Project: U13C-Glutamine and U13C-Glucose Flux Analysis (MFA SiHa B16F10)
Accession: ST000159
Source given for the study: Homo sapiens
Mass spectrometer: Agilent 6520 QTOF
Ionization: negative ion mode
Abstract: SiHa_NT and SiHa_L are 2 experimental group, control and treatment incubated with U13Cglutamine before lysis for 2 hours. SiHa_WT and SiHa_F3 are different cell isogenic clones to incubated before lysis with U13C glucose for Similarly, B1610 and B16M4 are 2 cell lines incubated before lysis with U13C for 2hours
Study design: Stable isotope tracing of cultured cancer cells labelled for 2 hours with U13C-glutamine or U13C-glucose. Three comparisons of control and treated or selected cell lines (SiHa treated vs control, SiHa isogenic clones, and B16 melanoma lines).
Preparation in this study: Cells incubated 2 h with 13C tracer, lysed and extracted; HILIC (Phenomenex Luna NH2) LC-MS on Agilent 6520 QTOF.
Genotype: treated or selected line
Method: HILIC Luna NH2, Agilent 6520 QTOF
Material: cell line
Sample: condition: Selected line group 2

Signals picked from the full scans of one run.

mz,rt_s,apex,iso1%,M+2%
845.626,1831,2.6e3,-,-
233.047,1831,1.4e3,-,-
285.047,1832,2.6e3,-,-
259.920,1833,1.7e3,-,-
194.932,1834,2.5e3,-,-
275.106,1834,2.5e3,-,-
202.054,1835,1.2e3,-,-
192.903,1835,1.1e3,-,-
177.041,1836,2.2e3,-,-
157.123,1836,1.8e3,-,-
339.897,1837,1.4e3,-,-
120.039,1839,1.5e3,-,-
260.922,1840,1.2e3,-,-
249.029,1842,1.8e3,-,-
195.036,1842,1.4e3,-,-
192.067,1843,1.3e3,-,-
253.020,1847,2.2e3,-,-
194.905,1848,1.6e3,-,-
212.077,1848,1.0e3,-,-
270.882,1849,1.3e3,-,-
334.144,1849,1.3e3,-,-
254.905,1850,1.1e3,-,-
196.903,1850,1.1e3,-,-
465.151,1851,1.3e3,-,-
297.030,1851,1.1e3,-,-
444.961,1851,1.0e3,-,-
255.234,1854,2.3e3,-,-
355.997,1854,1.3e3,-,-
409.243,1854,1.2e3,-,-
214.911,1854,1.1e3,-,-
120.037,1856,1.5e3,-,-
143.107,1856,1.1e3,-,-
235.178,1857,1.4e3,-,-
168.961,1857,1.3e3,-,-
354.855,1857,1.1e3,-,-
306.073,1857,1.1e3,-,-
345.012,1858,1.2e3,-,-
259.922,1859,1.3e3,-,-
442.869,1859,1.1e3,-,-
194.931,1862,2.4e3,-,-
176.928,1862,1.2e3,-,-
192.904,1862,1.1e3,-,-
409.238,1863,1.1e3,-,-
444.968,1864,9.8e2,-,-
358.880,1865,1.0e3,-,-
297.029,1866,1.1e3,-,-
330.914,1866,1.0e3,-,-
259.922,1867,1.4e3,-,-
465.148,1867,1.3e3,-,-
290.064,1867,1.1e3,-,-
520.847,1868,1.2e3,-,-
399.862,1868,9.9e2,43,-
850.621,1869,1.6e3,-,-
233.047,1869,1.5e3,-,-
413.866,1869,1.2e3,-,-
443.129,1869,1.1e3,-,-
259.921,1870,1.8e3,-,-
291.099,1871,1.2e3,-,-
249.029,1874,1.7e3,-,-
330.994,1874,1.1e3,-,-
194.936,1875,2.3e3,-,-
702.541,1875,1.2e3,-,-
499.844,1875,1.1e3,-,-
212.078,1875,1.0e3,-,-
847.632,1876,3.2e3,-,-
196.908,1876,1.1e3,-,-
234.920,1877,1.9e3,-,-
443.134,1877,1.1e3,41,-
260.922,1878,1.0e3,-,-
270.880,1879,1.1e3,-,-
120.035,1880,1.3e3,-,-
330.990,1880,1.0e3,-,-
306.076,1880,1.0e3,-,-
194.931,1882,2.4e3,-,-
318.148,1882,1.3e3,-,-
463.321,1882,1.1e3,-,-
413.874,1882,9.9e2,-,-
728.558,1883,2.2e3,45,-
192.903,1884,1.2e3,-,-
264.009,1885,1.6e3,-,-
851.622,1886,1.4e3,-,-
409.240,1886,1.2e3,-,-
209.066,1887,1.4e3,-,-
357.995,1887,1.3e3,-,-
465.153,1891,1.5e3,-,-
852.626,1891,1.1e3,-,-
209.070,1891,9.8e2,-,-
291.098,1892,1.1e3,-,-
409.242,1893,1.3e3,-,-
196.906,1894,1.1e3,-,-
272.103,1895,9.8e2,-,-
406.159,1896,1.9e3,-,-
458.830,1896,1.3e3,-,-
211.077,1897,2.4e3,-,-
599.232,1897,1.3e3,58,-
334.143,1897,1.3e3,-,-
291.102,1897,1.0e3,-,-
477.840,1898,1.1e3,-,-
192.900,1898,1.0e3,-,-
399.863,1899,1.1e3,-,-
196.997,1899,1.0e3,-,-
367.243,1900,1.3e3,27,-
325.029,1901,1.6e3,-,-
288.912,1901,1.6e3,-,-
194.904,1902,2.1e3,-,-
312.903,1903,1.8e3,-,-
430.833,1903,9.8e2,-,-
120.037,1905,1.7e3,-,-
729.564,1905,1.4e3,44,-
318.149,1906,1.3e3,-,-
339.897,1906,1.3e3,-,-
171.138,1906,1.1e3,-,-
209.068,1907,1.4e3,-,-
260.919,1908,1.3e3,-,-
330.917,1908,1.2e3,-,-
261.058,1908,1.1e3,-,-
443.125,1909,1.1e3,-,-
314.900,1909,1.1e3,-,-
291.102,1912,1.4e3,-,-
409.241,1912,1.3e3,-,-
186.973,1913,2.4e3,17,-
234.922,1915,2.0e3,-,-
455.834,1915,9.8e2,-,-
370.866,1916,1.9e3,-,-
465.160,1917,1.5e3,-,-
442.869,1917,1.1e3,-,-
247.044,1918,2.8e3,-,-
332.270,1918,1.5e3,-,-
233.049,1918,1.3e3,-,-
235.181,1919,1.7e3,-,-
253.022,1921,2.3e3,-,-
494.946,1921,1.0e3,-,-
291.100,1922,1.2e3,-,-
286.101,1922,1.0e3,-,-
330.994,1924,1.0e3,-,-
146.028,1925,2.1e3,-,-
270.881,1925,1.2e3,-,-
263.101,1926,1.1e3,-,-
958.973,1926,1.1e3,-,-
249.031,1927,1.8e3,-,-
272.100,1927,1.0e3,-,-
285.046,1928,3.0e3,20,-
260.917,1928,1.2e3,-,-
168.963,1928,1.0e3,-,-
379.909,1929,1.3e3,-,-
195.033,1931,1.4e3,-,-
409.241,1932,1.3e3,-,-
270.879,1933,1.2e3,-,-
262.072,1933,1.0e3,-,-
143.107,1934,1.1e3,-,-
177.040,1935,2.3e3,-,-
194.935,1936,2.8e3,-,-
519.853,1936,1.1e3,-,-
956.979,1937,2.0e3,-,-
325.029,1937,1.7e3,-,-
519.848,1938,1.2e3,-,-
520.846,1939,1.1e3,-,-
339.895,1939,1.0e3,-,-
291.098,1940,1.0e3,-,-
192.903,1942,1.2e3,-,-
476.840,1943,2.5e3,-,-
275.106,1943,2.3e3,-,-
412.827,1943,1.6e3,-,-
465.153,1943,1.5e3,-,-
332.267,1943,1.3e3,-,-
297.029,1945,1.1e3,-,-
211.078,1946,1.9e3,-,-
202.054,1946,1.0e3,-,-
311.908,1947,1.0e3,-,-
355.998,1948,1.2e3,-,-
392.291,1949,2.0e3,31,-
457.831,1949,1.1e3,-,-
436.968,1950,1.9e3,-,-
272.105,1950,1.0e3,-,-
194.928,1951,2.1e3,-,-
196.905,1952,1.0e3,-,-
873.667,1954,1.0e3,-,-
175.162,1957,9.8e2,-,-
192.067,1959,1.1e3,-,-
330.915,1959,1.1e3,-,-
325.028,1960,1.4e3,-,-
334.143,1960,1.2e3,33,-
968.000,1960,1.1e3,-,-
253.020,1962,2.5e3,-,-
291.099,1962,1.3e3,-,-
270.880,1964,1.1e3,-,-
345.013,1964,1.0e3,-,-
134.973,1964,1.0e3,-,-
409.239,1965,1.3e3,-,-
272.105,1965,1.1e3,-,-
249.031,1966,1.8e3,-,-
192.070,1968,1.2e3,-,-
288.913,1969,1.2e3,-,-
436.969,1970,1.8e3,-,-
465.156,1971,1.4e3,-,-
263.101,1971,9.8e2,-,-
325.030,1972,1.7e3,-,-
443.131,1972,1.2e3,-,-
285.046,1973,2.5e3,-,-
254.905,1973,1.1e3,-,-
358.880,1973,1.1e3,-,-
330.991,1974,1.2e3,-,-
822.590,1974,1.0e3,-,-
370.868,1975,1.6e3,-,-
314.899,1976,1.1e3,-,-
311.905,1977,1.2e3,-,-
288.910,1978,1.4e3,-,-
137.938,1978,1.3e3,-,-
392.291,1979,2.2e3,-,-
214.913,1979,1.2e3,-,-
339.897,1979,1.1e3,-,-
274.882,1980,2.0e3,-,-
235.181,1980,1.3e3,-,-
441.134,1983,1.8e3,-,-
297.029,1985,1.2e3,-,-
195.033,1987,1.1e3,-,-
804.593,1987,9.8e2,59,-
270.884,1988,1.0e3,-,-
312.985,1990,1.5e3,-,-
330.918,1990,1.1e3,-,-
291.098,1992,1.2e3,-,-
120.038,1994,1.7e3,-,-
233.926,1995,1.7e3,-,-
176.933,1995,1.0e3,-,-
192.069,1996,1.1e3,-,-
460.969,1996,1.0e3,-,-
318.147,1998,1.1e3,-,-
253.020,1999,2.4e3,-,-
519.854,1999,1.1e3,-,-
214.915,2000,1.1e3,-,-
194.936,2001,2.9e3,-,-
334.140,2002,1.0e3,-,-
195.035,2005,1.0e3,-,-
254.907,2006,1.1e3,-,-
291.102,2006,1.0e3,-,-
968.002,2008,1.0e3,-,-
409.240,2010,1.3e3,-,-
330.916,2011,1.1e3,-,-
297.027,2012,1.2e3,-,-
195.031,2013,1.1e3,-,-
173.076,2014,1.2e3,-,-
285.047,2015,2.3e3,-,-
261.058,2015,1.2e3,-,-
138.935,2018,1.1e3,-,-
176.929,2019,1.1e3,-,-
233.926,2021,1.6e3,-,-
291.102,2022,1.2e3,-,-
465.152,2025,1.3e3,-,-
436.970,2026,1.5e3,-,-
288.909,2026,1.4e3,-,-
297.030,2027,1.1e3,-,-
325.033,2028,1.6e3,-,-
519.845,2028,9.9e2,-,-
254.908,2029,9.9e2,-,-
195.032,2030,9.8e2,-,-
249.029,2032,1.9e3,-,-
209.069,2032,1.4e3,-,-
249.033,2033,1.9e3,-,-
234.924,2033,1.5e3,-,-
297.028,2033,1.2e3,-,-
120.036,2037,1.6e3,-,-
312.985,2039,1.2e3,-,-
173.075,2039,1.1e3,-,-
325.029,2041,1.8e3,-,-
234.921,2041,1.5e3,-,-
264.007,2041,1.4e3,-,-
235.183,2041,1.3e3,-,-
254.904,2042,1.2e3,-,-
194.938,2043,2.2e3,-,-
291.098,2044,1.0e3,-,-
330.993,2044,1.0e3,-,-
345.012,2044,1.0e3,-,-
194.904,2045,1.6e3,-,-
465.165,2047,1.5e3,-,-
370.870,2047,1.2e3,-,-
291.103,2047,1.0e3,-,-
443.129,2048,1.2e3,35,-
202.053,2048,1.0e3,-,-
249.029,2050,1.9e3,-,-
233.924,2051,1.8e3,-,-
311.907,2051,1.1e3,-,-
314.903,2052,1.1e3,-,-
195.033,2055,1.2e3,-,-
141.016,2055,1.1e3,-,-
209.068,2055,1.0e3,-,-
234.924,2056,1.6e3,-,-
465.147,2056,1.4e3,-,-
436.969,2057,1.4e3,-,-
330.991,2057,1.0e3,-,-
442.136,2058,1.0e3,-,-
249.033,2061,1.9e3,-,-
194.931,2064,2.4e3,-,-
264.006,2067,1.1e3,-,-
261.057,2067,1.1e3,-,-
358.880,2068,1.1e3,-,-
291.095,2069,1.1e3,-,-
294.891,2069,1.1e3,-,-
249.031,2071,2.0e3,-,-
465.164,2071,1.6e3,-,-
297.026,2071,1.2e3,-,-
270.881,2074,1.2e3,-,-
194.935,2075,2.4e3,-,-
330.917,2077,1.4e3,-,-
294.888,2077,1.2e3,-,-
259.923,2081,1.4e3,-,-
291.100,2081,1.3e3,-,-
330.992,2081,1.1e3,-,-
276.929,2084,9.9e2,-,-
249.035,2085,1.9e3,-,-
272.104,2088,1.1e3,-,-
